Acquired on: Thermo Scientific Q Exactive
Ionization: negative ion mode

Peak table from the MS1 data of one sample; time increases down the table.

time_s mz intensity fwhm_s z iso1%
945 114.056 1.5e5 4 - -
945 136.040 1.5e5 16 - -
945 113.025 1.4e5 11 - -
945 139.051 1.3e5 4 - -
945 352.213 1.3e5 2 - -
945 238.093 1.3e5 4 - -
945 160.061 1.2e5 3 - -
945 155.082 1.1e5 3 - -
945 204.087 1.1e5 3 - -
945 127.051 1.0e5 6 - -
945 263.097 9.9e4 2 - -
945 192.088 9.2e4 3 - -
945 178.072 8.9e4 2 - -
945 206.067 8.6e4 4 - -
945 389.291 8.2e4 2 - -
945 82.041 8.1e4 30 - -
945 175.072 8.0e4 3 - -
945 264.109 7.7e4 14 - -
945 243.098 7.6e4 2 - -
945 157.062 6.6e4 10 - -
945 113.036 6.3e4 6 - -
945 202.072 6.3e4 4 - -
945 189.088 6.0e4 3 - -
945 473.218 5.8e4 3 - -
945 183.077 5.2e4 4 - -
945 203.104 5.0e4 5 - -
945 115.051 4.9e4 3 - -
945 262.093 4.6e4 4 - -
945 190.072 4.6e4 9 - -
945 149.072 4.4e4 4 - -
945 111.020 3.7e5 11 - -
945 145.098 3.4e5 6 - -
945 131.071 3.2e5 6 - -
945 118.051 3.1e5 5 - -
945 122.025 2.0e5 9 - -
945 224.165 1.9e5 3 - -
945 146.046 1.9e5 4 - -
945 137.036 1.8e5 13 - -
945 112.041 1.7e5 32 - -
945 124.052 1.6e5 4 - -
945 173.118 1.6e5 3 - -
945 144.067 1.5e5 4 - -
945 159.103 1.4e5 9 - -
945 145.087 1.4e5 3 - -
945 145.067 1.3e5 3 - -
945 269.212 1.2e5 6 - -
945 110.025 1.2e5 6 - -
945 110.036 1.2e5 10 - -
945 171.077 1.2e5 4 - -
945 125.036 1.2e5 4 - -
945 185.118 1.1e5 6 - -
945 197.093 1.1e5 9 - -
945 158.082 1.0e5 3 - -
945 213.149 9.7e4 3 - -
945 142.051 9.4e4 19 - -
945 131.083 9.3e4 9 - -
945 188.073 9.3e4 2 - -
945 107.036 9.3e4 3 - -
945 141.067 9.2e4 3 - -
945 151.051 9.1e4 4 - -
945 146.025 8.8e4 22 - -
945 135.044 8.5e4 3 - -
945 153.067 7.9e4 4 - -
945 211.097 7.8e4 5 - -
945 210.150 6.3e4 4 - -
945 128.072 5.8e4 5 - -
945 199.097 5.7e4 8 - -
945 173.082 5.7e4 27 - -
945 140.035 5.4e4 8 - -
945 172.061 5.3e4 4 - -
945 100.040 5.1e4 5 - -
945 154.051 4.9e4 9 - -
945 201.149 4.9e4 5 - -
945 113.061 4.7e4 14 - -
945 190.108 4.7e4 10 - -
945 166.062 4.6e4 25 - -
945 100.023 4.3e4 7 - -
945 161.035 4.2e4 4 - -
946 117.056 2.2e5 35 - -
946 138.980 8.6e4 4 - -
946 172.098 6.4e4 6 - -
946 141.030 4.2e4 15 - -
946 98.974 1.8e5 7 - -
947 96.939 2.0e5 8 - -
948 96.960 3.6e5 5 - -
948 92.011 1.8e5 3 - -
948 105.019 1.7e5 31 - -
948 103.015 5.1e4 24 - -
948 104.043 4.5e4 15 - -
951 109.041 3.5e5 3 - -
951 94.030 3.4e5 3 - -
951 123.056 2.5e5 2 - -
951 108.046 2.4e5 2 - -
951 235.181 2.3e5 2 - -
951 135.045 2.0e5 18 - -
951 96.939 2.0e5 5 - -
951 144.045 2.0e5 2 - -
951 224.165 1.7e5 2 - -
951 111.057 1.6e5 2 - -
951 138.067 1.2e5 2 - -
